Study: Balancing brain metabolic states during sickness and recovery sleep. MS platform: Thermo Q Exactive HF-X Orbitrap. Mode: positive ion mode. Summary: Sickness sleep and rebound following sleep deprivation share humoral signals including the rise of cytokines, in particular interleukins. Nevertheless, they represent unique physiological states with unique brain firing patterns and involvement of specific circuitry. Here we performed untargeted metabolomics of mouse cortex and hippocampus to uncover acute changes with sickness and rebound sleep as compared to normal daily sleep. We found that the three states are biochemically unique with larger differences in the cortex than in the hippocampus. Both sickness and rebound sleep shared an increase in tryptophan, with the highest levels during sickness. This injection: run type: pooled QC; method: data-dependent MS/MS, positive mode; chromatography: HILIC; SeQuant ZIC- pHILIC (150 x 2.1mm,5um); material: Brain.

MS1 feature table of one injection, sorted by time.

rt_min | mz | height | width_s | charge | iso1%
1.42 | 338.108 | 1.3e6 | 10 | - | -
1.42 | 151.042 | 1.1e6 | 4 | - | -
1.42 | 300.198 | 9.7e5 | 7 | - | -
1.42 | 286.009 | 9.4e5 | 8 | - | -
1.42 | 396.096 | 8.5e5 | 5 | - | -
1.42 | 88.767 | 8.0e5 | 7 | - | -
1.42 | 69.910 | 5.7e5 | 5 | - | -
1.42 | 521.118 | 5.4e5 | 5 | - | -
1.43 | 406.138 | 5.6e6 | 12 | - | -
1.43 | 167.055 | 5.0e6 | 11 | - | -
1.43 | 325.139 | 4.7e6 | 15 | - | -
1.43 | 399.250 | 4.5e6 | 11 | 1 | 23
1.43 | 496.375 | 4.2e6 | 30 | 1 | 34
1.43 | 284.302 | 3.0e6 | 6 | - | -
1.43 | 576.410 | 2.2e6 | 9 | 1 | 36
1.43 | 488.358 | 1.9e6 | 11 | - | -
1.43 | 283.048 | 1.8e6 | 8 | - | -
1.43 | 420.253 | 1.5e6 | 14 | - | -
1.43 | 431.384 | 1.2e6 | 17 | - | -
1.43 | 590.426 | 9.3e5 | 9 | - | -
1.43 | 265.089 | 7.2e5 | 10 | - | -
1.44 | 434.169 | 6.5e6 | 13 | 1 | 20
1.44 | 199.036 | 5.0e6 | 17 | - | -
1.44 | 834.600 | 4.9e6 | 12 | 1 | 59
1.44 | 465.126 | 4.6e6 | 11 | 1 | 32
1.44 | 298.086 | 3.8e6 | 9 | - | -
1.44 | 510.184 | 3.2e6 | 9 | - | -
1.44 | 391.284 | 2.8e6 | 12 | 1 | 37
1.44 | 338.341 | 2.8e6 | 20 | - | -
1.44 | 785.588 | 1.9e6 | 4 | - | -
1.44 | 357.049 | 1.3e6 | 11 | - | -
1.44 | 491.405 | 1.1e6 | 7 | - | -
1.44 | 435.247 | 9.3e5 | 19 | - | -
1.44 | 400.305 | 8.4e5 | 6 | - | -
1.44 | 752.514 | 8.2e5 | 4 | - | -
1.46 | 832.584 | 6.0e6 | 12 | 1 | 65
1.46 | 787.603 | 4.8e6 | 15 | - | -
1.46 | 532.384 | 2.1e6 | 12 | 1 | 47
1.46 | 780.553 | 1.6e6 | 13 | 1 | 40
1.46 | 357.299 | 1.4e6 | 14 | - | -
1.46 | 546.399 | 1.1e6 | 9 | - | -
1.46 | 344.221 | 1.1e6 | 7 | - | -
1.46 | 249.062 | 1.0e6 | 9 | - | -
1.46 | 708.488 | 9.1e5 | 12 | - | -
1.46 | 468.389 | 8.6e5 | 9 | - | -
1.47 | 332.119 | 6.0e6 | 12 | 1 | 20
1.47 | 733.556 | 4.6e6 | 15 | - | -
1.47 | 415.192 | 2.0e6 | 8 | - | -
1.47 | 415.227 | 1.8e6 | 4 | - | -
1.47 | 84.509 | 1.7e6 | 11 | - | -
1.47 | 620.436 | 1.7e6 | 12 | 1 | 63
1.47 | 746.605 | 1.7e6 | 15 | 1 | 63
1.47 | 379.284 | 1.5e6 | 17 | - | -
1.47 | 854.568 | 1.2e6 | 6 | - | -
1.47 | 468.441 | 1.2e6 | 7 | - | -
1.47 | 408.135 | 1.2e6 | 15 | - | -
1.47 | 878.568 | 1.0e6 | 7 | - | -
1.47 | 634.451 | 9.9e5 | 10 | - | -
1.47 | 80.049 | 9.7e5 | 9 | - | -
1.47 | 397.271 | 9.1e5 | 11 | - | -
1.47 | 415.341 | 7.7e5 | 12 | - | -
1.47 | 301.065 | 5.6e5 | 9 | - | -
1.48 | 355.284 | 5.8e6 | 16 | 1 | 29
1.48 | 312.326 | 3.4e6 | 20 | - | -
1.48 | 381.297 | 3.1e6 | 11 | - | -
1.48 | 342.308 | 3.0e6 | 5 | - | -
1.48 | 98.984 | 2.8e6 | 16 | - | -
1.48 | 84.508 | 2.7e6 | 13 | - | -
1.48 | 455.294 | 1.5e6 | 21 | - | -
1.48 | 84.619 | 1.2e6 | 12 | - | -
1.48 | 396.310 | 1.2e6 | 11 | - | -
1.48 | 287.304 | 1.1e6 | 7 | - | -
1.48 | 444.440 | 1.0e6 | 10 | - | -
1.48 | 570.282 | 9.6e5 | 16 | - | -
1.49 | 284.303 | 5.9e6 | 11 | - | -
1.49 | 301.321 | 4.5e6 | 17 | - | -
1.49 | 397.200 | 3.5e6 | 11 | - | -
1.49 | 295.117 | 3.2e6 | 13 | - | -
1.49 | 118.065 | 2.7e6 | 15 | - | -
1.49 | 418.352 | 2.3e6 | 20 | 1 | 33
1.49 | 698.498 | 1.8e6 | 14 | - | -
1.49 | 444.331 | 1.7e6 | 10 | - | -
1.49 | 348.310 | 1.5e6 | 8 | - | -
1.49 | 312.253 | 1.5e6 | 12 | - | -
1.49 | 360.150 | 1.5e6 | 9 | - | -
1.49 | 263.127 | 1.4e6 | 15 | - | -
1.49 | 373.294 | 1.4e6 | 11 | - | -
1.49 | 642.602 | 1.3e6 | 16 | - | -
1.49 | 284.267 | 1.2e6 | 16 | - | -
1.49 | 111.044 | 1.1e6 | 16 | - | -
1.49 | 150.044 | 8.5e5 | 11 | - | -
1.49 | 115.316 | 8.0e5 | 15 | - | -
1.49 | 356.279 | 7.5e5 | 8 | - | -
1.49 | 102.091 | 6.0e5 | 4 | - | -
1.50 | 784.576 | 4.3e6 | 16 | - | -
1.50 | 390.321 | 2.5e6 | 14 | - | -
1.50 | 381.202 | 2.1e6 | 11 | - | -
1.50 | 460.286 | 2.0e6 | 9 | - | -
1.50 | 453.167 | 1.4e6 | 14 | - | -
1.50 | 387.193 | 1.4e6 | 13 | - | -
1.50 | 190.144 | 1.1e6 | 16 | - | -
1.50 | 804.553 | 1.1e6 | 11 | - | -
1.50 | 153.091 | 9.1e5 | 22 | - | -
1.50 | 170.117 | 8.5e5 | 16 | - | -
1.50 | 104.053 | 8.3e5 | 17 | - | -
1.50 | 566.569 | 8.2e5 | 9 | - | -
1.50 | 209.153 | 8.1e5 | 8 | - | -
1.50 | 736.400 | 7.9e5 | 3 | - | -
1.50 | 86.950 | 7.7e5 | 9 | - | -
1.50 | 84.620 | 7.3e5 | 14 | - | -
1.52 | 343.331 | 5.8e6 | 13 | 1 | 25
1.52 | 105.070 | 3.1e6 | 12 | - | -
1.52 | 133.065 | 2.8e6 | 14 | - | -
1.52 | 136.084 | 2.3e6 | 12 | - | -
1.52 | 460.250 | 2.1e6 | 16 | - | -
1.52 | 71.323 | 1.9e6 | 18 | - | -
1.52 | 345.274 | 1.7e6 | 14 | - | -
1.52 | 460.187 | 1.3e6 | 16 | - | -
1.52 | 104.052 | 1.2e6 | 11 | - | -
1.52 | 258.270 | 1.0e6 | 17 | - | -
1.52 | 190.146 | 8.4e5 | 13 | - | -
1.52 | 375.310 | 8.3e5 | 6 | - | -
1.52 | 115.318 | 8.1e5 | 15 | - | -
1.52 | 141.895 | 7.8e5 | 4 | - | -
1.52 | 129.054 | 7.7e5 | 13 | - | -
1.52 | 326.142 | 6.3e5 | 14 | - | -
1.53 | 71.073 | 7.2e6 | 19 | - | -
1.53 | 454.291 | 4.9e6 | 22 | - | -
1.53 | 103.801 | 4.4e6 | 14 | - | -
1.53 | 103.802 | 3.4e6 | 15 | - | -
1.53 | 270.279 | 2.9e6 | 17 | - | -
1.53 | 282.903 | 1.7e6 | 6 | - | -
1.53 | 846.441 | 1.7e6 | 10 | 1 | 81
1.53 | 285.696 | 1.6e6 | 6 | - | -
1.53 | 71.324 | 1.5e6 | 19 | - | -
1.53 | 103.054 | 1.3e6 | 11 | - | -
1.53 | 541.557 | 9.6e5 | 13 | - | -
1.54 | 115.065 | 2.9e6 | 18 | - | -
1.54 | 300.289 | 2.4e6 | 12 | - | -
1.54 | 706.537 | 2.0e6 | 14 | - | -
1.54 | 486.265 | 1.9e6 | 23 | - | -
1.54 | 270.242 | 1.9e6 | 12 | - | -
1.54 | 117.070 | 1.9e6 | 16 | - | -
1.54 | 108.059 | 1.6e6 | 15 | - | -
1.54 | 263.237 | 1.2e6 | 14 | - | -
1.54 | 285.335 | 1.0e6 | 18 | - | -
1.54 | 390.332 | 9.4e5 | 21 | - | -
1.54 | 826.562 | 9.1e5 | 14 | - | -
1.54 | 159.065 | 8.9e5 | 12 | - | -
1.54 | 125.096 | 8.8e5 | 22 | - | -
1.54 | 453.259 | 7.5e5 | 5 | - | -
1.54 | 141.894 | 7.4e5 | 13 | - | -
1.55 | 108.058 | 1.9e6 | 15 | - | -
1.55 | 299.258 | 1.7e6 | 14 | - | -
1.55 | 415.282 | 1.7e6 | 12 | 1 | 32
1.55 | 236.113 | 1.6e6 | 15 | - | -
1.55 | 104.062 | 1.5e6 | 11 | - | -
1.55 | 331.284 | 1.4e6 | 11 | - | -
1.55 | 115.054 | 1.2e6 | 11 | - | -
1.55 | 299.148 | 9.9e5 | 4 | - | -
1.55 | 570.592 | 9.4e5 | 16 | - | -
1.55 | 119.096 | 7.6e5 | 11 | - | -
1.56 | 284.258 | 4.2e6 | 4 | - | -
1.56 | 243.183 | 4.0e6 | 11 | 2 | 24
1.56 | 489.303 | 3.5e6 | 21 | - | -
1.56 | 297.290 | 2.6e6 | 11 | - | -
1.56 | 375.321 | 2.6e6 | 13 | - | -
1.56 | 115.067 | 2.3e6 | 18 | - | -
1.56 | 415.277 | 2.1e6 | 11 | - | -
1.56 | 228.232 | 1.7e6 | 17 | - | -
1.56 | 345.347 | 1.6e6 | 11 | - | -
1.56 | 265.252 | 1.4e6 | 15 | - | -
1.56 | 242.211 | 1.3e6 | 15 | - | -
1.56 | 256.227 | 1.2e6 | 6 | - | -
1.56 | 407.137 | 1.1e6 | 13 | - | -
1.56 | 254.247 | 1.1e6 | 11 | - | -
1.56 | 147.065 | 9.9e5 | 12 | - | -
1.56 | 734.605 | 9.7e5 | 13 | - | -
1.58 | 284.303 | 5.3e6 | 12 | - | -
1.58 | 316.211 | 3.9e6 | 11 | - | -
1.58 | 730.593 | 3.0e6 | 11 | - | -
1.58 | 296.258 | 2.6e6 | 16 | - | -
1.58 | 527.310 | 2.3e6 | 19 | 1 | 28
1.58 | 244.190 | 2.2e6 | 8 | - | -
1.58 | 418.220 | 1.9e6 | 15 | - | -
1.58 | 742.635 | 1.3e6 | 25 | - | -
1.58 | 72.043 | 1.1e6 | 13 | - | -
1.58 | 253.252 | 9.7e5 | 14 | - | -
1.58 | 298.310 | 9.0e5 | 20 | - | -
1.58 | 750.541 | 8.7e5 | 9 | - | -
1.58 | 302.324 | 8.6e5 | 18 | - | -
1.58 | 225.148 | 8.5e5 | 15 | - | -
1.58 | 511.519 | 8.3e5 | 7 | - | -
1.58 | 81.070 | 7.4e5 | 20 | - | -
1.58 | 329.005 | 7.1e5 | 40 | - | -
1.59 | 731.606 | 4.7e6 | 17 | 1 | 46
1.59 | 226.180 | 3.0e6 | 10 | - | -
1.59 | 111.092 | 8.6e5 | 16 | - | -
1.59 | 488.394 | 8.4e5 | 6 | - | -
1.59 | 212.201 | 8.4e5 | 9 | - | -
1.59 | 650.438 | 8.2e5 | 10 | - | -
1.59 | 289.248 | 7.2e5 | 3 | - | -
1.59 | 404.206 | 6.4e5 | 4 | - | -
1.59 | 121.101 | 5.6e5 | 18 | - | -
1.60 | 192.115 | 6.6e6 | 9 | 1 | 16
1.60 | 268.190 | 5.9e6 | 10 | - | -
1.60 | 260.185 | 2.1e6 | 10 | - | -
1.60 | 200.201 | 1.8e6 | 11 | - | -
1.60 | 565.566 | 1.8e6 | 19 | - | -
1.60 | 415.233 | 1.5e6 | 9 | - | -
1.60 | 387.180 | 1.3e6 | 11 | - | -
1.60 | 485.358 | 1.2e6 | 13 | - | -
1.60 | 441.207 | 9.9e5 | 13 | - | -
1.60 | 133.101 | 8.4e5 | 12 | - | -
1.60 | 272.222 | 7.8e5 | 7 | - | -
1.60 | 313.329 | 6.4e5 | 11 | - | -
1.61 | 120.089 | 7.8e6 | 8 | - | -
1.61 | 228.196 | 7.6e6 | 10 | 1 | 11
1.61 | 230.211 | 4.1e6 | 10 | 1 | 13
1.61 | 250.180 | 3.4e6 | 14 | - | -
1.61 | 95.085 | 1.8e6 | 25 | - | -
1.61 | 316.284 | 1.5e6 | 11 | - | -
1.61 | 483.326 | 1.1e6 | 14 | - | -
1.61 | 530.323 | 1.1e6 | 12 | - | -
1.61 | 346.222 | 1.0e6 | 4 | - | -
1.61 | 622.407 | 9.5e5 | 10 | - | -
1.61 | 361.273 | 8.0e5 | 12 | - | -
1.61 | 123.117 | 7.8e5 | 16 | - | -
1.62 | 188.164 | 6.8e6 | 8 | 1 | 12
1.62 | 729.589 | 5.7e6 | 16 | - | -
1.62 | 214.180 | 2.1e6 | 10 | - | -
1.62 | 198.185 | 1.1e6 | 20 | - | -
1.62 | 361.342 | 1.0e6 | 17 | - | -
1.62 | 292.175 | 1.0e6 | 9 | - | -
1.62 | 282.906 | 9.9e5 | 11 | - | -
1.62 | 484.230 | 8.9e5 | 9 | - | -
1.62 | 276.232 | 8.4e5 | 14 | - | -
1.62 | 149.060 | 8.3e5 | 10 | - | -
1.62 | 108.089 | 8.3e5 | 4 | - | -
1.62 | 284.222 | 6.4e5 | 13 | - | -
1.62 | 284.271 | 6.2e5 | 7 | - | -
1.62 | 119.075 | 5.9e5 | 4 | - | -
1.63 | 703.574 | 1.0e6 | 8 | - | -
1.63 | 487.268 | 8.8e5 | 6 | - | -
1.63 | 163.075 | 7.7e5 | 12 | - | -
1.63 | 151.112 | 7.6e5 | 18 | - | -
1.65 | 464.313 | 2.5e6 | 13 | 1 | 26
1.65 | 580.360 | 1.4e6 | 10 | - | -
1.65 | 273.253 | 1.3e6 | 10 | - | -
1.65 | 438.297 | 1.2e6 | 9 | - | -
1.65 | 280.263 | 1.2e6 | 13 | - | -
1.65 | 466.328 | 8.6e5 | 13 | - | -
1.65 | 278.211 | 6.3e5 | 4 | - | -
1.66 | 360.318 | 4.1e6 | 4 | - | -
1.66 | 267.268 | 4.0e6 | 4 | - | -
1.66 | 482.322 | 3.9e6 | 14 | - | -
1.66 | 502.292 | 3.8e6 | 11 | 1 | 28
1.66 | 284.305 | 3.4e6 | 15 | - | -
1.66 | 284.308 | 2.8e6 | 6 | - | -
1.66 | 330.355 | 2.7e6 | 16 | - | -
1.66 | 313.273 | 2.6e6 | 6 | - | -
1.66 | 109.065 | 7.5e5 | 8 | - | -
1.66 | 327.007 | 6.3e5 | 68 | - | -
1.67 | 476.306 | 1.3e6 | 10 | - | -
1.67 | 274.201 | 8.3e5 | 10 | - | -
1.67 | 169.086 | 8.2e5 | 11 | - | -
1.67 | 97.065 | 7.8e5 | 17 | - | -
1.67 | 289.248 | 4.6e5 | 8 | - | -
1.68 | 480.308 | 3.0e6 | 12 | - | -
1.68 | 432.279 | 2.6e6 | 7 | - | -
1.68 | 123.080 | 1.1e6 | 17 | - | -
1.68 | 371.227 | 1.1e6 | 7 | - | -
1.68 | 92.057 | 6.1e5 | 7 | - | -
1.68 | 776.558 | 4.6e5 | 7 | - | -
1.69 | 594.376 | 9.5e5 | 14 | - | -
1.69 | 488.394 | 7.7e5 | 12 | - | -
1.69 | 360.150 | 7.5e5 | 12 | - | -
1.69 | 287.304 | 6.2e5 | 4 | - | -
1.71 | 448.341 | 2.5e6 | 10 | 1 | 42
1.71 | 770.666 | 1.3e6 | 26 | 1 | 58
1.71 | 415.227 | 1.1e6 | 4 | - | -
1.71 | 402.233 | 1.1e6 | 8 | - | -
1.71 | 260.222 | 1.0e6 | 7 | - | -
1.71 | 217.191 | 8.0e5 | 7 | - | -
1.71 | 127.112 | 7.8e5 | 15 | - | -
1.71 | 306.190 | 6.5e5 | 4 | - | -
1.71 | 207.032 | 5.4e5 | 3 | - | -
1.72 | 359.217 | 6.9e6 | 7 | 1 | 16
1.72 | 388.253 | 4.3e6 | 7 | - | -
1.72 | 284.258 | 2.2e6 | 7 | - | -
1.72 | 184.073 | 2.0e6 | 17 | - | -
1.72 | 424.341 | 1.8e6 | 10 | 1 | 27
1.72 | 200.164 | 1.2e6 | 12 | - | -
1.72 | 186.149 | 8.7e5 | 12 | - | -
1.72 | 155.106 | 8.7e5 | 14 | - | -
1.72 | 284.310 | 8.4e5 | 7 | - | -
1.72 | 460.351 | 7.1e5 | 8 | - | -
1.72 | 352.232 | 6.0e5 | 5 | - | -
1.73 | 544.339 | 6.1e6 | 8 | 1 | 30
1.73 | 172.133 | 5.5e6 | 10 | - | -
1.73 | 568.339 | 3.2e6 | 10 | 1 | 43
1.73 | 220.109 | 2.8e6 | 8 | - | -
1.73 | 122.096 | 1.5e6 | 7 | - | -
1.73 | 550.386 | 1.3e6 | 11 | - | -
1.73 | 428.373 | 1.1e6 | 12 | - | -
1.73 | 546.355 | 6.6e5 | 7 | - | -
1.73 | 215.164 | 5.4e5 | 54 | - | -
1.74 | 344.227 | 7.5e6 | 6 | 1 | 15
1.74 | 398.326 | 5.1e6 | 7 | 1 | 25
1.74 | 327.201 | 2.1e6 | 5 | - | -
1.74 | 158.096 | 6.4e5 | 4 | - | -
1.74 | 360.060 | 6.2e5 | 6 | - | -
1.74 | 180.159 | 5.5e5 | 6 | - | -
1.74 | 342.212 | 5.0e5 | 8 | - | -
1.76 | 256.130 | 2.1e6 | 6 | - | -
1.76 | 109.101 | 2.0e6 | 22 | - | -
1.76 | 480.344 | 4.1e5 | 6 | - | -
1.77 | 420.258 | 5.5e6 | 7 | 1 | 22
1.77 | 284.287 | 2.5e6 | 7 | - | -
1.77 | 230.248 | 7.4e5 | 6 | - | -
1.77 | 232.190 | 7.2e5 | 8 | - | -
1.77 | 373.080 | 4.2e5 | 7 | - | -
1.78 | 283.175 | 6.5e6 | 5 | 1 | 13
1.78 | 520.339 | 2.3e6 | 7 | - | -
1.78 | 158.117 | 1.3e6 | 5 | - | -
1.78 | 328.233 | 9.5e5 | 4 | - | -
1.78 | 108.081 | 8.3e5 | 7 | - | -
1.78 | 371.326 | 6.0e5 | 4 | - | -
1.78 | 73.065 | 5.2e5 | 7 | - | -
1.78 | 482.360 | 5.1e5 | 3 | - | -
1.78 | 262.237 | 5.0e5 | 4 | - | -
1.79 | 206.175 | 4.9e6 | 10 | - | -
1.79 | 494.323 | 2.3e6 | 5 | 1 | 29
1.79 | 346.222 | 1.5e6 | 6 | - | -
1.79 | 185.128 | 1.3e6 | 4 | - | -
1.79 | 358.207 | 1.1e6 | 10 | - | -
1.79 | 292.211 | 9.7e5 | 5 | - | -
1.79 | 534.295 | 7.2e5 | 4 | - | -
1.79 | 130.123 | 5.5e5 | 4 | - | -
1.79 | 144.081 | 5.4e5 | 6 | - | -
1.79 | 167.106 | 4.4e5 | 7 | - | -
1.79 | 431.085 | 4.2e5 | 7 | - | -
1.81 | 284.207 | 4.9e6 | 3 | - | -
1.81 | 116.107 | 3.8e6 | 6 | - | -
1.81 | 370.295 | 3.5e6 | 3 | 1 | 20
1.81 | 298.186 | 1.8e6 | 4 | - | -
1.81 | 240.232 | 1.5e6 | 3 | - | -
1.81 | 238.120 | 1.3e6 | 3 | - | -
1.81 | 385.342 | 1.1e6 | 3 | - | -
1.81 | 518.321 | 7.9e5 | 6 | - | -
1.81 | 374.238 | 7.4e5 | 3 | - | -
1.81 | 139.112 | 6.2e5 | 6 | - | -
1.81 | 149.060 | 5.9e5 | 52 | - | -
1.81 | 79.021 | 4.8e5 | 70 | - | -
1.82 | 212.149 | 7.2e6 | 2 | - | -
1.82 | 175.152 | 5.6e6 | 10 | - | -
1.82 | 240.180 | 5.1e6 | 2 | - | -
1.82 | 344.279 | 4.9e6 | 3 | - | -
1.82 | 156.138 | 4.8e6 | 4 | 1 | 12
1.82 | 239.139 | 4.5e6 | 3 | - | -
1.82 | 310.177 | 3.5e6 | 2 | - | -
1.82 | 226.128 | 3.3e6 | 2 | - | -
1.82 | 254.159 | 3.1e6 | 2 | - | -
1.82 | 209.102 | 2.8e6 | 3 | - | -
1.82 | 343.295 | 2.6e6 | 3 | - | -
1.82 | 270.154 | 2.5e6 | 4 | - | -
1.82 | 98.096 | 2.3e6 | 3 | - | -
1.82 | 314.180 | 2.2e6 | 8 | - | -
1.82 | 166.097 | 1.9e6 | 5 | - | -
1.82 | 133.086 | 1.8e6 | 3 | - | -
1.82 | 402.212 | 1.7e6 | 3 | - | -
1.82 | 284.197 | 1.6e6 | 4 | - | -
1.82 | 176.128 | 1.5e6 | 4 | - | -
1.82 | 356.183 | 1.5e6 | 3 | - | -
1.82 | 191.091 | 1.4e6 | 3 | - | -
1.82 | 253.128 | 1.3e6 | 3 | - | -
1.82 | 89.060 | 1.2e6 | 5 | - | -
1.82 | 193.157 | 1.2e6 | 2 | - | -
1.82 | 87.044 | 1.2e6 | 4 | - | -
1.82 | 177.112 | 1.0e6 | 3 | - | -
1.82 | 165.113 | 9.4e5 | 7 | - | -
1.82 | 228.123 | 9.3e5 | 5 | - | -
1.82 | 299.148 | 7.1e5 | 9 | - | -
1.82 | 101.060 | 7.1e5 | 35 | - | -
1.82 | 103.039 | 6.6e5 | 4 | - | -
1.82 | 186.112 | 6.4e5 | 3 | - | -
1.82 | 142.123 | 5.7e5 | 8 | - | -
1.83 | 104.070 | 7.9e6 | 3 | - | -
1.83 | 168.123 | 6.4e6 | 3 | - | -
1.83 | 200.145 | 4.1e6 | 3 | - | -
1.83 | 248.222 | 2.9e6 | 5 | - | -
1.83 | 222.052 | 2.7e6 | 11 | - | -
1.83 | 406.102 | 2.6e6 | 2 | - | -
1.83 | 100.076 | 1.9e6 | 5 | - | -
1.83 | 361.044 | 1.8e6 | 2 | - | -
1.83 | 202.107 | 1.8e6 | 3 | - | -
1.83 | 170.117 | 1.7e6 | 3 | - | -
1.83 | 210.079 | 1.6e6 | 3 | - | -
1.83 | 323.170 | 1.5e6 | 3 | - | -
1.83 | 378.071 | 1.3e6 | 2 | - | -
